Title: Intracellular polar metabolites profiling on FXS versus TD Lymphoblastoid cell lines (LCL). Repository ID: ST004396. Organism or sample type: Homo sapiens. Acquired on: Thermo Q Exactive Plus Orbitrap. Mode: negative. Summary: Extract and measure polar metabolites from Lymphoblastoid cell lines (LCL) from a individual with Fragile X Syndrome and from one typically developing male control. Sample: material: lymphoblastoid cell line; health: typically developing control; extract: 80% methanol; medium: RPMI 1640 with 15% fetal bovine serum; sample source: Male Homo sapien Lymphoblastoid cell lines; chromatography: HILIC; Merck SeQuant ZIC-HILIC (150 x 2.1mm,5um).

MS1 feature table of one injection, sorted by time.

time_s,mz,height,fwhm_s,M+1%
119,341.197,1.3e5,20,-
119,321.171,1.3e5,11,-
119,236.096,1.1e5,6,-
119,237.186,9.8e4,8,-
119,283.229,9.6e4,9,-
119,249.078,9.6e4,9,-
119,351.182,8.7e4,13,-
119,482.176,7.9e4,10,-
119,337.166,7.3e4,14,-
119,607.110,7.0e4,10,-
119,388.198,6.1e4,9,-
119,362.198,5.3e4,9,-
119,344.172,5.1e4,6,-
120,213.186,3.6e5,10,-
120,277.145,3.1e5,13,24
120,212.979,2.5e5,7,-
120,339.302,2.4e5,10,28
120,241.072,2.4e5,7,32
120,818.557,2.1e5,19,55
120,336.328,1.7e5,10,-
120,332.208,1.7e5,10,-
120,241.181,1.5e5,9,-
120,844.571,1.4e5,13,-
120,413.198,1.3e5,10,-
120,223.134,1.1e5,19,-
120,97.028,1.1e5,13,-
120,346.177,9.7e4,9,-
120,355.168,9.4e4,11,-
120,233.155,8.6e4,14,-
120,99.008,7.7e4,14,-
120,743.543,7.3e4,7,-
120,211.170,7.2e4,9,-
120,367.177,6.6e4,10,-
120,253.181,6.2e4,9,-
120,239.202,5.7e4,11,-
120,302.221,5.5e4,10,-
120,349.166,4.6e4,16,-
120,376.235,2.6e5,10,29
120,251.166,2.5e5,12,19
120,371.244,1.7e5,11,23
120,390.214,1.0e5,13,-
120,385.179,9.4e4,10,-
120,244.138,9.0e4,7,-
120,357.229,8.7e4,14,-
120,303.051,8.3e4,9,-
120,257.176,8.3e4,20,-
120,645.451,8.1e4,16,-
120,383.208,7.8e4,13,-
120,287.150,7.8e4,26,-
120,305.176,7.6e4,10,-
120,353.198,7.1e4,17,-
120,355.213,6.4e4,10,-
120,339.145,6.0e4,17,-
120,469.246,6.0e4,10,-
120,311.271,5.8e4,6,-
120,235.097,5.7e4,10,-
120,671.467,5.5e4,10,-
120,291.101,5.1e4,7,-
120,371.077,4.8e4,7,-
120,327.145,4.8e4,19,-
121,265.109,4.6e5,9,19
121,295.155,4.4e5,10,16
121,279.160,4.4e5,13,19
121,279.125,3.7e5,13,20
121,291.161,3.7e5,14,23
121,311.151,3.6e5,13,22
121,263.142,3.5e5,8,12
121,792.543,3.1e5,17,-
121,247.170,2.9e5,11,13
121,281.176,2.8e5,11,17
121,239.129,2.7e5,17,-
121,846.589,2.6e5,21,-
121,325.202,2.5e5,9,27
121,117.018,2.4e5,11,-
121,794.556,2.0e5,27,-
121,195.139,2.0e5,14,-
121,197.154,1.9e5,10,-
121,395.244,1.9e5,9,-
121,303.233,1.5e5,20,27
121,315.218,1.2e5,8,-
121,251.129,1.2e5,14,-
121,255.197,1.1e5,9,-
121,193.090,9.5e4,6,-
121,806.557,9.1e4,9,-
121,447.216,9.0e4,11,-
121,249.113,8.9e4,16,-
121,133.065,6.4e4,6,-
121,365.197,6.4e4,17,-
121,268.164,6.0e4,9,-
121,296.045,6.0e4,10,-
121,393.229,5.6e4,16,-
121,223.170,5.5e4,10,-
121,355.297,4.5e4,9,-
121,257.213,4.4e4,11,-
121,265.158,3.3e5,7,15
121,301.218,2.4e5,10,-
121,225.149,1.9e5,14,-
121,237.150,1.6e5,10,-
121,235.170,1.1e5,12,-
121,239.096,8.8e4,5,-
121,397.224,8.2e4,10,-
121,323.188,8.2e4,17,-
121,227.165,8.0e4,17,-
121,346.188,7.5e4,11,-
121,429.214,7.1e4,11,-
121,367.214,7.0e4,19,-
121,378.168,5.9e4,6,-
121,404.193,5.7e4,17,-
121,431.171,5.5e4,9,-
121,457.246,4.8e4,11,-
121,381.192,4.5e4,14,-
123,283.156,4.1e5,13,-
123,249.150,3.4e5,11,18
123,219.175,2.3e5,11,-
123,269.176,2.2e5,8,-
123,385.166,2.0e5,9,33
123,341.161,1.9e5,14,28
123,409.224,1.8e5,10,32
123,528.274,1.6e5,11,27
123,207.139,1.3e5,16,-
123,673.482,1.3e5,23,-
123,249.126,1.1e5,8,-
123,425.219,1.1e5,11,-
123,257.140,9.8e4,31,-
123,99.080,9.0e4,14,-
123,224.056,8.6e4,7,-
123,259.155,7.3e4,10,-
123,459.094,6.5e4,10,-
123,459.203,6.2e4,7,-
123,554.290,5.8e4,9,-
123,242.034,4.9e4,4,-
123,267.161,2.9e5,11,-
123,399.239,1.9e5,10,-
123,333.207,1.0e5,14,-
123,474.235,9.1e4,11,-
123,552.274,8.0e4,10,-
123,490.230,7.9e4,10,-
123,243.197,7.5e4,14,-
123,530.252,7.1e4,9,-
123,387.240,6.5e4,17,-
123,646.615,6.4e4,17,-
123,396.248,5.5e4,10,-
123,546.247,5.0e4,10,-
123,441.214,4.8e4,10,-
123,261.150,4.4e4,13,-
123,445.245,4.3e4,11,-
123,448.219,4.3e4,9,-
123,353.050,4.3e4,6,-
124,763.563,3.6e5,20,50
124,185.154,3.4e5,11,-
124,323.150,2.9e5,11,20
124,299.187,2.2e5,13,-
124,235.082,1.6e5,9,-
124,285.135,1.6e5,17,-
124,413.219,1.4e5,11,34
124,415.235,1.3e5,11,-
124,795.560,1.3e5,20,-
124,362.173,1.2e5,7,-
124,847.592,1.1e5,27,-
124,275.166,1.0e5,10,-
124,161.060,9.9e4,9,-
124,349.202,9.5e4,13,-
124,381.229,8.3e4,12,-
124,348.203,7.8e4,13,-
124,359.245,6.8e4,11,-
124,239.165,6.7e4,11,-
124,240.132,6.5e4,10,-
124,234.064,5.9e4,9,-
124,251.142,4.9e4,7,-
124,371.208,4.5e4,13,-
124,327.218,4.0e5,13,21
124,616.472,1.7e5,20,-
124,343.177,1.4e5,17,-
124,463.211,9.0e4,11,-
125,209.154,4.6e5,13,-
125,821.577,3.7e5,27,26
125,200.129,2.6e5,10,-
125,183.138,1.3e5,14,-
125,385.224,1.2e5,10,-
125,267.124,1.2e5,17,-
125,137.096,1.0e5,7,-
125,401.161,1.0e5,10,-
125,228.018,8.4e4,5,-
125,284.159,6.3e4,11,-
126,417.156,2.9e5,10,27
126,599.321,1.2e5,10,-
126,249.032,6.6e4,7,-
126,443.229,5.9e4,16,-
126,369.192,4.4e4,10,-
127,254.031,3.9e5,7,12
127,241.145,2.2e5,15,-
127,237.113,1.8e5,9,-
127,213.149,1.2e5,20,-
127,181.053,1.1e5,6,-
127,263.129,8.8e4,13,-
127,242.105,4.3e4,6,-
127,309.135,4.2e4,11,-
127,293.140,1.5e5,12,18
127,365.140,1.3e5,13,28
127,317.212,5.0e4,13,-
127,315.145,4.3e4,29,-
128,299.083,2.1e5,7,25
128,228.160,1.8e5,7,-
128,169.123,1.1e5,33,-
128,339.182,1.1e5,19,17
128,195.102,1.0e5,23,-
128,235.134,6.8e4,24,-
129,329.234,3.8e5,18,21
129,329.161,2.8e5,10,18
129,255.124,2.4e5,14,11
129,498.290,1.5e5,9,32
129,482.255,1.1e5,21,57
129,273.135,1.1e5,17,-
129,617.476,7.6e4,20,-
129,364.214,7.5e4,11,-
129,229.144,6.3e4,29,-
129,331.177,5.4e4,30,-
129,436.284,4.9e4,11,-
129,359.172,4.7e4,14,-
130,227.176,1.8e5,7,-
130,199.134,1.8e5,16,-
130,156.115,1.4e5,7,-
130,135.065,1.4e5,10,-
130,584.358,1.1e5,11,33
130,301.202,1.1e5,28,19
130,480.310,9.4e4,14,32
130,270.026,9.3e4,7,-
130,270.208,8.8e4,7,-
130,317.161,6.6e4,14,-
130,176.046,5.9e4,10,-
130,157.116,5.2e4,16,-
130,221.094,2.9e5,7,-
130,345.229,1.4e5,13,-
130,271.119,7.4e4,29,-
131,192.048,4.5e5,9,-
131,287.223,3.9e5,14,20
131,201.113,1.6e5,23,-
131,185.118,1.4e5,20,-
131,289.102,1.2e5,7,19
131,197.118,8.7e4,13,-
131,765.575,8.0e4,20,-
131,315.174,7.5e4,6,-
131,159.030,6.9e4,7,-
131,156.056,6.8e4,7,-
131,89.013,6.1e4,6,-
131,146.060,6.0e4,17,-
131,255.067,5.5e4,7,-
131,138.019,5.1e4,7,-
131,97.065,5.0e4,7,-
131,205.073,4.9e4,10,-
131,252.101,4.2e4,16,-
131,223.110,3.2e5,6,12
131,437.268,4.9e4,13,-
131,344.244,4.7e4,13,-
133,182.009,3.7e5,9,-
133,177.091,3.1e5,9,-
133,155.071,2.9e5,11,-
133,241.108,2.2e5,13,-
133,227.129,2.0e5,13,10
133,113.060,1.2e5,123,-
133,225.113,9.7e4,27,-
133,209.045,9.4e4,6,-
133,164.082,9.3e4,10,-
133,848.603,9.3e4,29,-
133,174.078,7.8e4,7,-
133,156.110,7.0e4,14,-
133,147.030,6.8e4,7,-
133,174.067,6.6e4,7,-
133,204.089,6.4e4,6,-
133,342.229,6.3e4,13,-
133,196.062,6.3e4,10,-
133,179.057,5.8e4,6,-
133,176.082,5.5e4,6,-
133,169.051,5.5e4,10,-
133,239.092,5.5e4,21,-
133,151.062,5.0e4,7,-
133,556.327,1.3e5,10,33
133,257.187,4.4e4,9,-
133,282.021,4.2e4,6,-
134,99.044,3.1e5,13,-
134,221.118,1.3e5,7,-
134,209.118,9.7e4,13,-
134,258.029,8.1e4,11,-
134,215.165,8.0e4,19,-
134,193.086,7.7e4,19,-
134,119.049,6.9e4,6,-
134,388.271,6.0e4,9,-
134,177.041,5.9e4,6,-
134,217.108,5.7e4,7,-
134,332.253,4.2e4,19,-
134,287.198,1.4e5,7,-
134,344.216,7.6e4,13,-
134,409.237,6.5e4,13,-
135,178.027,2.7e5,9,-
135,473.073,1.4e5,7,27
135,139.075,9.1e4,20,-
135,149.107,6.7e4,6,-
136,226.994,1.4e5,9,-
136,343.132,1.0e5,6,23
136,223.097,9.3e4,10,-
136,323.107,6.4e4,6,-
136,273.099,4.9e4,11,-
137,343.213,4.2e5,11,-
137,187.006,2.6e5,9,-
137,187.133,2.4e5,17,-
137,200.986,2.4e5,7,-
137,229.135,1.3e5,7,13
137,744.557,1.1e5,30,-
137,465.146,8.7e4,10,22
137,253.108,6.6e4,21,-
138,221.104,3.2e5,7,12
138,331.249,2.1e5,21,-
138,139.112,1.4e5,374,-
138,227.048,1.4e5,6,-
138,226.181,1.0e5,9,27
138,362.189,7.6e4,9,52
138,165.019,6.9e4,16,-
138,153.055,5.7e4,6,-
138,136.862,5.2e4,11,-
138,251.093,4.8e4,10,-
138,201.149,4.4e4,7,-
138,303.109,4.4e4,13,-
139,448.308,1.3e5,7,28
139,431.135,5.1e4,16,-
140,391.286,2.6e5,7,29
140,159.102,8.8e4,19,-
140,191.128,8.2e4,7,-
140,263.114,6.8e4,7,-
140,335.223,6.8e4,10,18
140,420.178,6.6e4,7,-
140,248.096,5.3e4,7,-
141,285.208,2.7e5,7,15
141,142.099,2.1e5,7,-
141,229.108,1.6e5,13,-
141,107.049,1.4e5,283,-
141,209.082,1.2e5,10,-
141,418.042,9.0e4,9,-
141,159.084,6.9e4,6,-
141,161.060,5.9e4,7,-
141,415.140,2.8e5,7,23
143,182.049,3.2e5,9,-
143,188.038,3.0e5,9,-
143,163.076,1.7e5,17,-
143,357.156,1.3e5,9,14
143,181.017,8.6e4,6,-
143,317.197,6.7e4,19,-
143,195.066,6.1e4,14,-
143,137.096,5.3e4,10,-
143,255.088,5.3e4,11,-
143,332.173,4.6e4,7,-
143,228.160,3.4e5,5,13
143,514.285,4.8e4,9,-
143,329.198,4.6e4,10,-
143,436.173,4.4e4,7,-
144,185.027,4.5e5,9,-
144,333.092,3.8e5,6,20
144,227.092,1.8e5,7,-
144,127.075,1.8e5,37,-
144,145.086,1.3e5,11,-
144,151.076,1.0e5,27,-
144,166.014,9.2e4,6,-
144,167.071,8.1e4,44,-
144,181.086,8.0e4,27,-
144,316.213,7.7e4,6,-
144,175.097,7.0e4,7,-
144,361.118,6.7e4,6,-
144,261.098,4.2e4,9,-
144,301.121,3.9e5,10,18
144,431.229,1.9e5,5,21
144,229.072,1.1e5,7,-
144,259.119,7.8e4,20,-
144,387.167,6.8e4,7,-
144,225.077,5.4e4,7,-
144,358.224,5.2e4,14,-
144,363.105,5.1e4,6,-
144,281.104,4.8e4,14,-
146,197.048,4.2e5,7,-
146,583.269,3.7e5,4,32
146,199.097,2.7e5,14,-
146,215.092,2.2e5,9,-
146,183.102,1.9e5,11,-
146,213.077,1.8e5,22,-
146,169.086,1.5e5,57,-
146,182.045,1.4e5,6,-
146,197.082,1.4e5,9,-
146,231.087,1.4e5,7,-
146,173.118,1.4e5,23,-
146,359.208,1.3e5,7,-
146,153.055,1.1e5,6,-
146,206.163,1.1e5,7,-
146,195.033,1.1e5,7,-
146,209.045,1.1e5,6,-
146,154.086,9.7e4,143,-
146,238.128,9.1e4,14,-
146,132.029,7.2e4,6,-
146,275.150,6.7e4,7,-
146,231.124,6.5e4,4,-
146,301.130,5.7e4,13,-
146,225.040,5.6e4,6,-
146,233.103,5.3e4,6,-
